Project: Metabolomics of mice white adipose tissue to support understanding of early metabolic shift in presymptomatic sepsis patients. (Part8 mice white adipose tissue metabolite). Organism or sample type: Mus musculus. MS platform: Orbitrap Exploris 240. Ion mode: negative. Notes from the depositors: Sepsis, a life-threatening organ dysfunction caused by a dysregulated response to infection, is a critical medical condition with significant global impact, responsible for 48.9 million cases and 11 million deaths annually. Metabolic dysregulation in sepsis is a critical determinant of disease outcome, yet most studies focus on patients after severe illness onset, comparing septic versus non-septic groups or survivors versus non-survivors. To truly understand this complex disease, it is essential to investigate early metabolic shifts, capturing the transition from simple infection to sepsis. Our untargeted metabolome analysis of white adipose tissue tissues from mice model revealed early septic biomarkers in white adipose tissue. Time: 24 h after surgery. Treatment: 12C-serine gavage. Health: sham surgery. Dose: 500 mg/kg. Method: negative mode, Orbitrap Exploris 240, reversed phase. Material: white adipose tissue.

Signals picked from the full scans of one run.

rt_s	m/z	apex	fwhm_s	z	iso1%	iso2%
775	342.854	4.3e4	149	-	-	-
775	778.711	3.6e4	12	-	-	-
775	557.871	3.6e4	22	-	-	-
775	372.900	3.6e4	3	-	-	-
775	347.841	2.8e4	6	-	-	-
775	679.705	3.7e4	23	-	-	-
775	86.947	3.5e4	11	-	-	-
775	271.874	3.1e4	13	-	-	-
775	189.940	2.7e4	8	-	-	-
776	223.901	1.2e5	14	-	-	-
776	201.867	5.9e4	45	-	-	-
776	175.962	5.7e4	41	-	-	-
776	124.891	4.4e4	125	-	-	-
776	186.934	3.9e4	32	-	-	-
776	131.944	3.7e4	20	-	-	-
776	285.853	3.6e4	26	-	-	-
776	173.876	3.3e4	9	-	-	-
776	171.947	3.1e4	7	-	-	-
776	128.871	2.9e4	7	-	-	-
777	199.887	5.5e4	109	-	-	-
777	166.994	4.6e4	34	-	-	-
777	101.981	3.5e4	41	-	-	-
777	133.904	3.2e4	34	-	-	-
777	261.881	3.9e4	9	-	-	-
777	208.977	2.9e4	5	-	-	-
777	195.855	2.7e4	5	-	-	-
778	102.934	6.9e4	4	-	-	-
778	541.824	5.8e4	14	-	-	-
778	155.897	3.9e4	81	-	-	-
778	123.911	3.6e4	5	-	-	-
778	136.892	2.8e4	10	-	-	-
778	362.941	4.2e4	40	-	-	-
778	355.849	3.6e4	14	-	-	-
778	507.876	3.5e4	41	-	-	-
778	398.887	3.4e4	21	-	-	-
778	172.893	3.3e4	18	-	-	-
778	157.863	3.2e4	7	-	-	-
779	557.813	3.4e4	35	-	-	-
779	426.103	2.8e4	10	-	-	-
780	535.807	3.3e4	8	-	-	-
780	191.946	3.2e4	23	-	-	-
780	546.195	3.0e4	5	-	-	-
780	766.053	7.2e4	5	-	-	-
780	218.952	4.4e4	20	-	-	-
780	380.922	4.1e4	24	-	-	-
780	167.924	2.8e4	9	-	-	-
780	528.134	2.7e4	4	-	-	-
781	429.267	4.2e4	5	-	-	-
781	348.839	3.6e4	43	-	-	-
781	126.905	2.9e4	7	-	-	-
782	474.192	1.1e5	7	-	-	-
782	487.170	4.9e4	7	-	-	-
782	756.025	4.3e4	5	-	-	-
782	538.800	3.4e4	9	-	-	-
782	276.896	3.2e4	9	-	-	-
782	256.867	3.1e4	10	-	-	-
782	168.836	3.1e4	20	-	-	-
782	330.827	3.1e4	9	-	-	-
782	526.137	3.0e4	5	-	-	-
782	189.940	2.9e4	7	-	-	-
782	477.141	7.6e4	6	-	-	-
782	175.961	5.4e4	7	-	-	-
782	536.166	4.5e4	7	-	-	-
782	204.974	3.4e4	29	-	-	-
782	181.977	2.7e4	5	-	-	-
783	155.897	3.5e4	17	-	-	-
783	414.851	3.3e4	7	-	-	-
783	147.935	3.2e4	10	-	-	-
783	292.883	2.7e4	7	-	-	-
784	102.933	6.8e4	3	-	-	-
784	673.742	4.5e4	109	-	-	-
784	518.831	4.0e4	34	-	-	-
784	206.855	3.8e4	66	-	-	-
784	407.879	3.5e4	30	-	-	-
784	553.876	3.2e4	5	-	-	-
784	488.808	3.1e4	13	-	-	-
784	481.793	3.0e4	5	-	-	-
785	219.951	1.1e5	18	-	-	-
785	544.819	4.0e4	20	-	-	-
785	314.849	3.2e4	6	-	-	-
786	344.864	2.9e4	12	-	-	-
786	154.974	3.8e4	15	-	-	-
787	102.934	7.3e4	3	-	-	-
787	493.819	2.8e4	4	-	-	-
788	219.951	8.6e4	3	-	-	-
788	251.915	3.4e4	10	-	-	-
788	451.808	3.1e4	26	-	-	-
788	193.997	2.9e4	3	-	-	-
788	288.936	4.1e4	47	-	-	-
788	182.902	3.4e4	37	-	-	-
788	260.981	3.2e4	14	-	-	-
788	611.717	3.0e4	5	-	-	-
788	186.888	2.9e4	7	-	-	-
788	816.709	2.7e4	6	-	-	-
789	384.874	4.4e4	29	-	-	-
789	669.750	3.8e4	42	-	-	-
789	266.896	3.7e4	10	-	-	-
789	147.942	3.4e4	31	-	-	-
789	355.849	3.4e4	10	-	-	-
790	306.908	2.7e4	11	-	-	-
790	357.922	5.1e4	18	-	-	-
790	146.884	3.6e4	10	-	-	-
790	667.704	3.5e4	9	-	-	-
790	305.870	3.4e4	69	-	-	-
790	221.842	3.4e4	6	-	-	-
790	641.776	3.3e4	8	-	-	-
790	602.765	3.0e4	12	-	-	-
790	136.872	3.0e4	6	-	-	-
790	138.899	2.7e4	9	-	-	-
790	105.017	2.7e4	5	-	-	-
791	219.951	9.0e4	5	-	-	-
791	131.944	3.8e4	10	-	-	-
791	525.772	3.1e4	7	-	-	-
792	257.920	4.9e4	57	-	-	-
792	100.953	3.2e4	33	-	-	-
792	305.910	2.9e4	9	-	-	-
792	159.008	2.7e4	7	-	-	-
792	201.867	3.3e4	5	-	-	-
792	158.893	3.0e4	9	-	-	-
792	292.883	2.8e4	9	-	-	-
792	267.934	2.7e4	8	-	-	-
793	193.839	2.9e4	8	-	-	-
794	611.718	3.8e4	7	-	-	-
794	208.977	3.6e4	7	-	-	-
794	193.997	3.1e4	6	-	-	-
794	333.864	3.0e4	15	-	-	-
794	462.878	7.2e4	26	-	-	-
794	365.884	4.2e4	14	-	-	-
794	244.884	3.7e4	10	-	-	-
794	606.734	3.4e4	5	-	-	-
794	550.799	3.2e4	12	-	-	-
794	452.923	3.1e4	14	-	-	-
794	179.903	2.7e4	10	-	-	-
795	793.691	4.4e4	21	-	-	-
795	162.933	3.6e4	9	-	-	-
796	450.842	3.0e4	16	-	-	-
796	318.891	2.9e4	8	-	-	-
796	262.858	2.7e4	7	-	-	-
796	127.942	5.1e4	11	-	-	-
796	209.919	3.7e4	16	-	-	-
796	325.906	3.4e4	13	-	-	-
797	219.950	9.0e4	7	-	-	-
797	309.857	4.4e4	93	-	-	-
797	414.851	4.2e4	8	-	-	-
797	673.742	4.1e4	55	-	-	-
797	624.707	4.1e4	14	-	-	-
797	166.994	4.0e4	7	-	-	-
797	517.779	3.4e4	18	-	-	-
797	221.842	3.2e4	16	-	-	-
798	102.934	7.7e4	9	-	-	-
798	308.864	3.8e4	6	-	-	-
798	223.951	3.7e4	14	-	-	-
798	790.696	3.5e4	15	-	-	-
798	482.811	3.0e4	17	-	-	-
798	328.891	2.9e4	20	-	-	-
798	167.924	2.9e4	9	-	-	-
798	236.920	2.8e4	31	-	-	-
798	261.881	2.6e4	7	-	-	-
798	218.952	4.5e4	23	-	-	-
798	340.203	3.4e4	9	-	-	-
798	168.836	3.3e4	18	-	-	-
799	369.877	3.3e4	13	-	-	-
799	248.922	3.1e4	11	-	-	-
799	173.876	3.1e4	13	-	-	-
799	756.742	2.8e4	7	-	-	-
799	172.894	2.7e4	7	-	-	-
799	608.736	4.7e4	7	-	-	-
799	271.874	4.2e4	58	-	-	-
799	556.720	3.7e4	6	-	-	-
799	446.832	3.2e4	6	-	-	-
799	142.929	3.2e4	20	-	-	-
799	403.850	3.0e4	7	-	-	-
799	437.814	2.9e4	18	-	-	-
800	157.863	3.9e4	22	-	-	-
800	594.838	3.2e4	5	-	-	-
801	191.932	5.6e4	24	-	-	-
801	118.993	3.6e4	21	-	-	-
801	522.776	3.5e4	14	-	-	-
801	748.724	3.4e4	11	-	-	-
801	230.905	3.0e4	7	-	-	-
801	141.868	2.7e4	4	-	-	-
801	219.951	1.3e5	11	-	-	-
801	154.974	3.7e4	5	-	-	-
801	238.858	3.4e4	7	-	-	-
801	166.994	3.4e4	5	-	-	-
801	117.000	3.0e4	14	-	-	-
802	146.884	3.6e4	18	-	-	-
803	319.890	3.9e4	26	-	-	-
803	483.792	3.4e4	7	-	-	-
803	264.889	2.7e4	8	-	-	-
805	231.871	4.9e4	88	-	-	-
805	124.891	4.7e4	29	-	-	-
805	178.904	3.9e4	42	-	-	-
805	398.887	3.3e4	7	-	-	-
805	321.872	3.3e4	13	-	-	-
805	318.891	2.9e4	15	-	-	-
805	132.923	4.6e4	77	-	-	-
805	343.893	3.4e4	9	-	-	-
805	248.922	3.1e4	5	-	-	-
806	212.911	1.2e5	9	-	-	-
806	200.859	1.2e5	3	-	-	-
806	176.949	4.5e4	27	-	-	-
806	89.941	4.3e4	66	-	-	-
806	228.897	3.9e4	18	-	-	-
806	251.915	3.7e4	18	-	-	-
806	284.878	3.6e4	20	-	-	-
806	244.884	3.5e4	10	-	-	-
806	191.946	3.3e4	11	-	-	-
806	186.934	3.1e4	15	-	-	-
806	115.957	2.8e4	5	-	-	-
807	312.837	5.7e4	3	-	-	-
807	165.894	4.0e4	9	-	-	-
807	414.851	3.9e4	23	-	-	-
807	199.851	3.6e4	5	-	-	-
807	306.925	3.0e4	12	-	-	-
807	175.942	5.3e4	26	-	-	-
807	141.936	4.1e4	72	-	-	-
807	340.203	3.0e4	6	-	-	-
807	186.853	2.7e4	10	-	-	-
807	455.786	2.6e4	7	-	-	-
808	598.854	3.4e4	12	-	-	-
808	532.810	3.2e4	6	-	-	-
808	417.849	3.1e4	5	-	-	-
808	556.792	2.9e4	5	-	-	-
808	860.678	2.8e4	16	-	-	-
809	517.779	3.8e4	5	-	-	-
809	403.849	3.5e4	7	-	-	-
809	557.871	3.2e4	21	-	-	-
810	175.962	6.3e4	32	-	-	-
810	155.897	4.3e4	41	-	-	-
810	544.819	3.5e4	22	-	-	-
810	256.921	2.7e4	4	-	-	-
811	450.843	3.7e4	12	-	-	-
811	330.899	3.6e4	32	-	-	-
811	246.908	3.4e4	16	-	-	-
811	262.858	3.0e4	7	-	-	-
811	117.000	2.8e4	10	-	-	-
811	219.951	1.1e5	18	-	-	-
811	102.934	9.0e4	11	-	-	-
811	535.807	4.5e4	9	-	-	-
811	380.922	4.4e4	12	-	-	-
811	264.889	3.9e4	10	-	-	-
811	130.984	3.0e4	15	-	-	-
812	333.865	3.8e4	13	-	-	-
812	452.923	3.3e4	28	-	-	-
812	350.858	3.3e4	15	-	-	-
815	365.884	4.0e4	27	-	-	-
815	488.779	3.6e4	24	-	-	-
815	340.203	3.4e4	3	-	-	-
815	816.710	3.1e4	5	-	-	-
815	257.920	4.0e4	38	-	-	-
815	114.949	3.8e4	11	-	-	-
815	507.876	3.6e4	30	-	-	-
816	174.952	4.4e4	168	-	-	-
816	201.867	4.3e4	13	-	-	-
816	199.851	3.6e4	6	-	-	-
816	171.947	3.6e4	5	-	-	-
816	165.894	3.5e4	10	-	-	-
816	418.846	2.9e4	15	-	-	-
816	488.808	2.8e4	7	-	-	-
817	462.878	6.5e4	11	-	-	-
817	172.893	5.5e4	18	-	-	-
817	128.871	3.5e4	6	-	-	-
817	173.876	2.9e4	8	-	-	-
817	136.872	2.7e4	5	-	-	-
817	168.836	4.0e4	20	-	-	-
817	550.799	3.9e4	72	-	-	-
817	256.868	3.7e4	40	-	-	-
817	539.826	3.1e4	6	-	-	-
817	480.793	2.8e4	5	-	-	-
817	217.872	2.7e4	5	-	-	-
818	178.904	4.2e4	10	-	-	-
818	260.902	4.0e4	11	-	-	-
818	290.890	3.3e4	4	-	-	-
818	118.993	3.2e4	36	-	-	-
819	175.961	4.2e4	7	-	-	-
819	463.890	4.2e4	5	-	-	-
819	538.801	4.0e4	33	-	-	-
819	756.740	3.5e4	5	-	-	-
819	204.897	2.8e4	6	-	-	-
819	398.887	3.9e4	13	-	-	-
819	237.959	3.0e4	18	-	-	-
820	407.879	3.2e4	16	-	-	-
821	223.951	4.3e4	55	-	-	-
821	330.827	3.5e4	18	-	-	-
821	617.767	3.0e4	9	-	-	-
821	454.135	2.7e4	4	-	-	-
821	394.817	2.7e4	4	-	-	-
821	102.934	7.5e4	18	-	-	-
821	355.849	4.0e4	48	-	-	-
821	233.890	3.9e4	31	-	-	-
821	517.779	3.6e4	9	-	-	-
821	598.778	3.4e4	8	-	-	-
821	641.776	3.1e4	7	-	-	-
821	319.890	2.8e4	5	-	-	-
822	369.878	3.4e4	5	-	-	-
822	305.870	3.0e4	5	-	-	-
822	344.865	2.6e4	4	-	-	-
823	209.919	3.8e4	5	-	-	-
823	203.074	3.7e4	18	-	-	-
823	380.922	3.6e4	7	-	-	-
823	100.953	3.4e4	7	-	-	-
823	594.838	3.4e4	13	-	-	-
823	193.997	3.1e4	6	-	-	-
823	256.920	3.6e4	3	-	-	-
824	308.864	4.6e4	30	-	-	-
824	611.717	4.2e4	7	-	-	-
824	182.902	3.7e4	26	-	-	-
824	535.807	3.5e4	6	-	-	-
824	690.749	3.5e4	11	-	-	-
824	766.696	3.4e4	7	-	-	-
824	214.880	3.3e4	15	-	-	-
824	348.839	3.3e4	24	-	-	-
824	624.707	4.5e4	20	-	-	-
824	790.695	3.8e4	17	-	-	-
824	238.858	3.3e4	12	-	-	-
824	178.961	3.0e4	4	-	-	-
824	538.826	2.8e4	11	-	-	-
825	189.940	2.9e4	9	-	-	-
826	83.931	7.2e4	5	-	-	-
826	312.837	6.2e4	4	-	-	-
826	515.823	5.2e4	58	-	-	-
826	165.894	4.3e4	13	-	-	-
826	225.799	4.2e4	4	-	-	-
826	259.872	4.0e4	13	-	-	-
826	328.891	3.7e4	14	-	-	-
826	284.878	3.5e4	19	-	-	-
826	157.863	3.1e4	3	-	-	-
826	246.908	3.1e4	13	-	-	-
827	672.780	4.2e4	14	-	-	-
827	437.814	3.7e4	29	-	-	-
827	598.854	3.6e4	19	-	-	-
827	167.924	2.7e4	14	-	-	-
827	483.792	3.7e4	11	-	-	-
827	162.934	3.0e4	17	-	-	-
827	350.858	3.0e4	4	-	-	-
828	576.863	4.7e4	131	-	-	-
828	136.872	3.2e4	7	-	-	-
828	602.765	2.7e4	9	-	-	-
828	251.914	3.8e4	12	-	-	-
828	860.678	3.3e4	13	-	-	-
828	404.955	2.6e4	7	-	-	-
829	403.849	4.1e4	8	-	-	-
829	130.984	3.6e4	15	-	-	-
829	131.944	3.6e4	22	-	-	-
829	591.763	3.3e4	15	-	-	-
829	187.097	3.1e4	11	-	-	-
830	288.936	4.0e4	14	-	-	-
830	333.864	3.8e4	6	-	-	-
830	324.908	3.5e4	23	-	-	-
830	180.919	3.1e4	5	-	-	-
830	181.907	2.9e4	13	-	-	-
830	192.890	2.7e4	4	-	-	-
830	327.831	5.1e4	26	-	-	-
830	426.103	3.7e4	7	-	-	-
830	748.724	3.5e4	21	-	-	-
830	147.935	3.0e4	5	-	-	-
830	227.887	2.8e4	7	-	-	-
831	266.896	4.1e4	57	-	-	-
831	178.904	4.0e4	5	-	-	-
831	598.779	3.7e4	4	-	-	-
831	522.776	3.6e4	6	-	-	-
831	778.711	3.5e4	24	-	-	-
831	128.871	2.8e4	9	-	-	-
831	236.920	2.8e4	9	-	-	-
832	250.884	4.2e4	97	-	-	-
832	690.749	3.6e4	11	-	-	-
832	489.825	5.0e4	113	-	-	-
832	172.894	3.7e4	6	-	-	-
832	260.902	3.4e4	8	-	-	-
832	493.819	3.3e4	5	-	-	-
832	123.911	3.2e4	17	-	-	-
834	619.767	4.8e4	40	-	-	-
834	519.778	4.4e4	34	-	-	-
834	228.897	3.7e4	26	-	-	-
834	556.720	3.3e4	12	-	-	-
834	264.889	3.2e4	14	-	-	-
834	126.905	3.1e4	5	-	-	-
834	208.977	2.7e4	14	-	-	-
834	466.796	2.7e4	4	-	-	-
834	174.961	2.7e4	11	-	-	-
834	159.887	5.0e4	219	-	-	-
834	276.896	4.0e4	61	-	-	-
834	325.907	3.9e4	31	-	-	-
834	233.890	3.9e4	7	-	-	-
834	384.874	3.8e4	17	-	-	-
834	178.961	3.6e4	3	-	-	-
834	154.974	3.5e4	8	-	-	-
834	407.879	3.4e4	13	-	-	-
834	463.890	3.3e4	9	-	-	-
834	101.981	3.3e4	34	-	-	-
834	262.858	2.8e4	10	-	-	-
835	380.922	4.3e4	37	-	-	-
835	256.921	3.4e4	27	-	-	-
836	219.951	1.2e5	28	-	-	-
836	175.962	5.7e4	35	-	-	-
836	171.947	5.2e4	13	-	-	-
836	285.853	3.9e4	26	-	-	-
836	305.870	3.5e4	18	-	-	-
836	679.705	3.2e4	9	-	-	-
